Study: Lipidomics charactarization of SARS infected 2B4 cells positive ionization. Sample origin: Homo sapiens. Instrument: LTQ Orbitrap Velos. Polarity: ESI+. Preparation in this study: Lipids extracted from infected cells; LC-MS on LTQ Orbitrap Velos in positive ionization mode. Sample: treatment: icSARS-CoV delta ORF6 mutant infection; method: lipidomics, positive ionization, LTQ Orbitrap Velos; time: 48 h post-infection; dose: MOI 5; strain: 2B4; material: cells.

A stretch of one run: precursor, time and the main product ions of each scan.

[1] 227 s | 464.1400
mz,intensity
115.096,18
119.126,18
121.033,18
128.953,62
193.191,19
242.194,25
265.069,20
291.322,20
308.251,22
315.227,22
404.936,100
411.111,20

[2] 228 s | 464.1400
mz,intensity
196.962,3
236.188,2
282.292,2
302.136,2
318.344,4
327.950,3
339.408,5
342.977,3
346.270,7
347.793,4
352.671,4
363.083,3
378.784,15
379.999,2
382.143,6
384.326,3
396.135,3
403.220,4
404.142,4
406.851,8
408.475,3
410.975,5
416.322,2
420.235,4
423.779,3
426.718,3
428.195,8
429.410,4
431.200,3
433.496,6
436.124,4
446.078,85
447.147,100
450.375,3
455.006,22
455.934,12

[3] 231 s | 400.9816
mz,intensity
129.013,8
151.050,4
200.156,5
201.120,42
227.090,8
239.187,3
255.095,9
256.222,4
265.018,6
273.183,4
283.097,3
299.141,26
300.130,51
301.173,32
303.147,6
311.181,6
312.224,7
315.901,11
327.290,4
329.160,30
341.188,30
342.984,6
355.087,15
357.399,16
359.195,4
365.177,12
371.175,57
372.746,16
382.318,21
383.207,100
384.193,31
385.064,3
385.984,16
389.651,6
391.885,22
392.787,13

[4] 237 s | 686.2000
mz,intensity
221.026,2
222.134,2
280.969,3
283.290,2
295.196,2
341.028,7
342.011,7
342.949,8
355.160,12
356.103,5
357.067,15
373.286,1
427.357,1
429.065,43
430.072,32
431.057,100
431.950,2
445.172,2
447.066,4
464.812,2
491.018,1
492.195,1
549.763,1
586.444,1
600.834,3
602.040,2
642.233,5
650.298,2
653.211,2
657.499,2
664.917,1
668.253,9
669.110,10
669.730,2
674.584,4
677.629,2

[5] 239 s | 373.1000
mz,intensity
133.143,3
135.029,2
177.164,2
178.122,2
179.154,1
187.137,4
199.127,1
227.235,3
228.101,2
233.166,1
239.122,1
255.094,1
257.134,1
283.250,2
284.207,2
285.135,1
286.130,1
299.189,1
311.163,1
313.039,3
327.236,4
328.373,2
329.322,3
336.125,1
337.288,2
341.346,1
343.216,2
345.290,1
354.257,3
355.156,25
356.201,12
357.056,100
358.115,2
364.092,3
364.709,1
365.408,1

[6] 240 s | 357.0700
mz,intensity
113.119,2
114.975,4
133.011,2
135.106,1
187.174,2
199.073,2
217.049,1
221.167,2
226.954,3
239.167,2
245.170,7
257.099,3
267.191,5
268.001,3
268.990,15
271.088,1
272.764,3
281.249,4
284.889,2
287.105,3
292.972,3
297.039,6
301.175,2
311.300,4
312.272,2
313.140,3
321.214,1
322.208,3
327.062,6
327.704,2
329.215,3
338.177,8
339.162,46
340.203,14
341.121,7
348.669,100

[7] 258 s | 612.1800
mz,intensity
91.057,7
149.044,22
167.054,8
221.082,32
222.083,8
223.079,12
239.092,14
241.089,6
281.048,13
282.046,5
283.046,8
285.007,30
286.007,14
287.004,30
295.352,3
299.060,18
300.060,10
301.056,18
309.912,3
314.729,3
327.791,2
346.973,4
355.066,63
356.068,41
357.064,100
379.999,3
383.139,3
396.222,3
402.979,14
414.291,3
415.034,4
417.032,10
418.011,3
420.991,10
505.945,3
584.339,3

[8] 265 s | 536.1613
mz,intensity
91.057,2
149.044,42
167.054,13
221.082,10
223.062,9
225.041,3
239.093,6
281.049,63
283.027,2
299.059,100
326.963,3
341.015,8
344.973,25
355.066,1
359.025,14
415.033,32
520.914,5

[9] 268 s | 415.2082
mz,intensity
89.106,2
91.046,3
109.128,1
119.030,100
126.937,8
133.010,12
151.010,3
177.014,8
221.088,6
227.136,2
247.168,3
251.120,1
259.132,2
265.109,4
277.078,6
279.147,5
280.179,1
295.076,29
309.191,5
327.107,9
353.289,2
371.189,7
384.200,1
392.938,2
397.216,19
398.291,8
406.455,30
407.352,2
409.329,2
415.211,4

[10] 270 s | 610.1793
mz,intensity
91.057,4
133.085,1
149.044,13
167.054,5
221.083,25
225.042,2
239.093,14
266.996,1
268.977,1
281.049,13
285.007,33
299.059,18
344.974,6
355.067,100
373.078,2
400.981,9
415.033,8
418.991,6
489.047,1

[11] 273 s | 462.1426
mz,intensity
239.221,1
295.151,2
326.883,1
340.951,1
345.370,1
349.020,1
364.198,1
375.225,2
376.961,1
382.422,1
383.278,2
396.959,2
402.900,2
404.887,2
405.979,2
409.266,2
411.301,2
416.237,1
418.116,4
426.152,1
427.236,3
429.146,2
431.262,1
432.334,3
439.366,1
440.681,2
441.542,2
444.161,25
445.138,100
445.777,4
446.882,1
453.088,13
454.056,7
456.832,4
457.515,1
459.454,1

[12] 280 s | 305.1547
mz,intensity
118.139,1
123.083,2
128.976,2
145.007,2
149.103,1
153.191,2
159.190,3
161.000,1
163.050,2
165.106,2
179.033,1
185.024,3
190.029,3
193.106,2
197.107,2
205.110,3
207.083,3
213.202,8
216.142,2
227.161,2
233.159,4
243.173,2
245.092,3
248.179,2
256.213,7
259.137,7
261.129,8
263.110,3
267.136,2
269.314,3
275.182,2
277.284,5
287.057,100
288.130,8
296.747,10
305.158,31

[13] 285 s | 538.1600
mz,intensity
149.044,75
150.043,9
151.040,18
167.054,19
169.052,5
180.893,8
184.072,6
221.082,13
222.082,4
223.064,11
225.056,6
239.095,6
241.090,5
281.049,55
282.049,26
283.046,65
299.059,89
300.060,41
301.056,100
306.848,11
343.013,10
344.973,13
345.973,8
346.971,36
353.263,7
359.024,9
360.027,5
361.022,19
415.032,8
416.033,13
417.031,63
460.947,11
478.957,5
520.021,5
521.914,19
522.913,17

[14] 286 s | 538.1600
mz,intensity
281.116,9
282.057,4
283.028,10
339.352,1
353.318,2
433.356,2
504.213,1
505.126,33
519.369,2
520.337,19
521.170,100
522.311,1
528.511,1
529.466,4
532.123,1

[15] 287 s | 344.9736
mz,intensity
106.086,2
108.044,55
112.099,51
130.853,2
154.018,4
158.012,3
160.028,2
164.915,2
168.032,3
172.028,12
183.991,5
186.044,13
199.013,5
200.970,4
207.134,4
212.022,12
214.038,10
217.025,7
226.215,3
229.998,7
230.034,6
239.079,3
243.004,22
253.059,3
258.027,85
262.094,2
268.976,28
270.956,9
293.014,2
294.990,2
302.017,47
310.039,23
317.090,9
327.243,3
328.048,100
333.365,2

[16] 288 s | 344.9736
mz,intensity
226.262,1
239.037,2
258.034,5
283.308,1
284.185,1
301.975,100
303.020,2
311.163,1
318.239,1
327.156,13
328.126,72
329.132,16
329.847,3
337.198,2
338.215,3
339.953,1

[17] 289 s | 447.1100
mz,intensity
119.061,1
141.113,2
174.978,2
289.104,1
307.175,1
343.016,4
383.264,1
387.232,1
401.222,2
411.221,2
412.121,1
417.201,6
419.276,1
429.141,33
430.243,19
431.083,100
432.003,2
438.322,7
439.287,2

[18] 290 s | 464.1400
mz,intensity
116.877,17
160.808,16
184.072,46
222.996,17
228.283,19
260.724,18
285.933,16
310.195,18
322.821,49
370.258,15
403.742,19
404.936,100
445.999,36

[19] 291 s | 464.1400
mz,intensity
171.168,2
184.083,3
274.230,2
304.164,2
305.008,2
323.212,2
324.173,2
339.341,3
342.068,2
352.952,2
374.854,3
382.250,3
386.222,2
387.249,2
390.250,2
400.276,2
403.936,6
407.886,3
410.021,2
411.140,5
414.883,5
418.331,2
420.343,12
427.258,2
429.201,22
433.312,2
434.249,7
436.258,2
443.849,6
446.192,72
447.121,100
452.916,16
454.940,23
455.805,10
458.229,5
459.459,4

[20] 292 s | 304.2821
mz,intensity
118.099,6
122.040,25
132.100,4
169.214,4
185.173,6
186.122,4
189.136,3
207.170,4
212.269,4
215.111,11
216.125,7
217.097,7
219.113,4
230.039,5
231.183,4
232.213,5
233.042,5
243.256,3
244.202,3
248.183,5
256.269,42
258.173,9
259.195,5
260.086,16
261.148,4
268.291,6
269.146,17
270.076,8
272.268,4
276.173,3
281.745,4
286.127,100
287.161,86
288.183,8
295.311,6
296.142,25

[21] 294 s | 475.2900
mz,intensity
238.094,1
363.152,11
369.208,1
371.316,1
413.238,2
415.300,4
416.249,7
419.187,100
420.303,1
427.217,2
431.219,2
439.339,1
440.264,5
445.198,6
447.139,1
449.429,1
457.254,25
458.274,38
459.186,1
466.322,15
467.296,5

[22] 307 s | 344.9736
mz,intensity
151.023,3
194.982,1
210.034,1
226.168,2
239.183,1
245.231,1
247.142,1
256.187,2
268.925,2
283.098,4
284.033,1
285.150,3
298.203,1
299.156,3
301.193,3
307.187,2
309.181,3
310.159,1
315.041,3
317.188,3
326.153,11
327.156,100
328.177,90
328.967,9
339.290,3

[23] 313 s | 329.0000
mz,intensity
88.939,3
133.039,8
134.053,6
135.120,3
159.027,3
174.902,9
177.058,7
178.142,3
187.124,3
195.087,4
196.160,6
214.975,14
229.216,3
234.862,50
236.140,3
240.153,3
250.956,36
252.902,100
253.982,4
257.267,3
258.121,4
266.229,7
269.097,5
278.925,3
283.246,3
284.127,4
285.078,3
287.117,4
287.973,15
293.117,3
298.982,5
301.127,3
310.077,17
311.137,84
312.084,33
319.717,11

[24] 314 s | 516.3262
mz,intensity
193.938,2
205.955,4
207.951,4
211.948,2
245.879,3
263.890,20
281.901,21
299.911,2
302.886,2
303.884,2
304.882,14
322.892,2
328.882,4
339.866,3
357.876,35
362.869,6
375.886,100
380.880,17
381.840,2
393.897,12
397.868,4
398.868,21
399.852,17
416.867,2
417.863,4
422.868,6
451.864,3
456.854,2
469.872,15
474.865,10
475.826,3
487.883,3
492.829,3
492.889,2
493.839,18
511.848,2

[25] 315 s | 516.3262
mz,intensity
401.912,1
455.846,13
473.865,5
474.846,100
475.825,20
492.809,16
493.798,3
498.225,2
498.887,11
499.813,9

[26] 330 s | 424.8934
mz,intensity
158.904,100
159.804,2
309.993,1
310.976,7
330.927,6
364.981,1
378.242,1
382.028,1
383.927,5
387.945,2
389.160,3
395.156,3
402.265,1
406.087,12
407.132,19
408.158,5
415.802,9
416.823,1

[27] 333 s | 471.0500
mz,intensity
116.963,4
134.974,5
136.953,9
144.958,11
146.974,4
148.953,4
162.969,7
164.984,8
174.968,53
178.963,5
180.979,4
186.968,11
192.979,27
204.978,8
211.004,28
222.989,66
237.020,14
240.999,77
242.994,5
253.016,6
255.030,5
265.015,14
266.021,5
267.030,19
279.030,13
295.024,8
296.033,17
297.040,10
307.025,5
321.041,6
325.035,14
336.981,100
337.034,14
339.051,12
355.045,25
357.061,37

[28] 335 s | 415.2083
mz,intensity
91.030,3
97.108,2
109.017,1
117.103,1
119.035,100
127.003,7
133.000,6
145.006,2
151.103,2
177.146,1
221.115,2
227.146,2
229.004,1
247.037,3
259.044,2
277.127,9
279.081,5
295.097,28
300.954,4
301.947,1
309.209,1
320.961,2
327.083,5
328.049,1
343.040,2
355.151,3
369.073,3
371.139,2
373.893,3
387.199,1
397.128,17
398.080,13
398.908,2
400.324,1
406.447,19
407.357,1

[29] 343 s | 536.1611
mz,intensity
149.044,43
167.054,14
221.083,11
223.062,9
225.041,3
226.957,1
239.093,5
281.049,64
299.059,100
324.885,5
326.962,3
341.015,8
344.973,25
355.066,2
359.026,15
376.884,2
395.854,9
415.033,36
418.871,5
460.946,1
489.840,2
503.108,1
520.913,5

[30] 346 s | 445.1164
mz,intensity
158.922,14
331.028,3
340.961,4
350.914,5
351.987,1
368.994,1
383.295,1
385.218,1
401.209,1
402.855,2
403.843,14
404.832,2
410.241,1
415.225,2
421.878,2
422.888,1
426.328,2
427.179,14
428.235,12
429.092,100
433.795,2
437.349,3

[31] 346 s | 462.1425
mz,intensity
115.963,20
119.085,51
120.088,24
133.064,10
140.110,7
197.950,34
229.954,11
248.915,17
268.921,43
274.877,18
282.180,8
286.933,12
291.937,65
292.889,45
309.907,8
309.945,16
338.115,10
344.894,10
362.907,35
380.915,13
386.875,22
392.960,8
401.974,22
402.960,94
404.939,100
420.960,10
422.955,17
426.998,15
444.022,66
448.546,8

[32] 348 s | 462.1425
mz,intensity
119.079,5
120.095,5
337.314,2
341.060,2
347.182,1
347.946,8
367.963,43
368.961,4
385.771,5
399.310,2
402.058,5
402.967,6
409.166,3
413.357,2
416.062,2
418.212,3
418.924,1
420.841,31
425.982,4
427.195,12
432.227,3
433.032,2
434.005,3
438.904,2
439.895,2
440.708,2
444.025,46
445.028,100
446.001,4
447.527,1
448.383,1
453.535,16
454.264,1
455.489,3
456.305,1
457.335,2

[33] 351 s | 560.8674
mz,intensity
158.900,100
277.272,5
353.258,4
414.183,4
424.975,15
441.467,5
443.309,4
447.050,34
449.100,5
462.334,6
463.356,6
466.880,34
470.809,11
474.551,4
485.452,8
489.298,10
491.199,8
500.833,19
501.923,13
503.178,6
503.991,5
515.275,4
516.993,16
520.089,14
525.347,11
526.239,9
530.291,10
531.370,24
533.258,5
537.894,6
542.339,33
543.221,98
544.163,46
551.972,38
552.925,30
557.823,8

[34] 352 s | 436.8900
mz,intensity
301.068,3
302.107,3
303.057,3
322.066,2
323.083,24
324.092,2
324.973,11
326.969,2
341.149,1
342.833,100
343.889,2
354.226,1
360.727,11
364.440,2
367.202,1
377.210,2
391.151,2
392.342,1
393.137,3
395.188,2
395.894,7
398.979,1
401.184,3
402.186,4
405.847,2
407.186,2
414.004,2
414.782,2
418.162,9
419.076,33
420.017,11
428.448,20

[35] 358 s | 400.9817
mz,intensity
201.064,45
227.090,5
233.203,4
255.183,5
265.062,5
269.141,4
287.029,8
299.186,6
300.211,10
301.250,7
307.047,10
311.081,12
325.974,4
327.148,15
328.192,8
329.185,40
331.243,5
339.106,5
340.335,5
341.217,21
342.915,4
355.248,8
357.055,10
359.234,12
360.016,11
365.259,7
366.098,5
369.148,4
371.152,21
373.179,8
383.186,100
384.115,45
386.012,17
386.950,4
391.277,5
395.190,5

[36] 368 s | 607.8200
mz,intensity
323.920,1
408.400,1
449.402,1
471.951,2
493.209,3
493.978,8
495.078,1
510.415,1
512.213,1
513.066,1
513.981,2
514.900,2
521.481,1
531.673,1
546.391,2
547.437,1
554.745,1
563.255,1
564.289,2
566.889,3
571.661,2
572.405,4
573.393,2
577.103,1
577.888,1
578.675,1
580.391,2
583.766,1
589.439,14
590.723,100
591.352,32
598.667,6
599.371,2

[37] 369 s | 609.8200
mz,intensity
91.057,3
98.019,1
133.084,1
149.044,14
167.054,4
190.159,1
220.836,1
221.082,26
225.041,2
239.093,16
281.049,12
285.007,34
299.059,20
326.973,1
344.975,5
355.067,100
400.981,9
415.032,8
418.992,5
476.871,1
580.811,1

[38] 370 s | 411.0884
mz,intensity
102.012,14
113.060,19
133.063,32
141.052,17
158.962,18
165.086,18
173.090,14
174.017,14
178.040,14
199.947,23
205.955,37
207.800,16
225.150,26
227.901,15
236.037,12
258.796,13
266.278,13
271.153,17
293.933,100
296.995,29
311.942,24
315.008,20
317.855,40
327.075,84
369.119,23
384.045,17
394.078,65

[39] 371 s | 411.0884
mz,intensity
133.103,6
159.117,3
197.181,4
225.159,9
237.119,6
261.134,4
270.865,3
277.170,4
285.209,3
293.194,4
295.051,5
296.939,38
298.006,4
311.180,6
317.005,4
322.332,3
334.831,4
337.147,7
339.208,4
351.131,12
352.239,4
355.221,7
357.131,4
365.225,12
367.212,14
369.084,32
370.007,34
375.461,5
383.123,14
387.941,4
389.699,5
392.224,7
393.166,100
394.049,37
402.014,13
402.675,12

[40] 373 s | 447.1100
mz,intensity
119.075,3
135.158,2
158.948,5
175.010,6
293.177,2
297.173,2
307.098,2
310.945,2
332.988,10
333.975,3
343.013,2
349.233,1
352.900,7
359.060,2
371.236,2
372.315,1
385.290,1
387.148,5
401.239,6
402.255,1
403.320,6
405.211,2
405.978,21
406.805,4
411.253,5
412.293,4
417.230,17
419.243,1
423.868,4
424.730,2
428.256,4
429.206,31
430.101,26
431.094,100
437.964,7
438.886,6
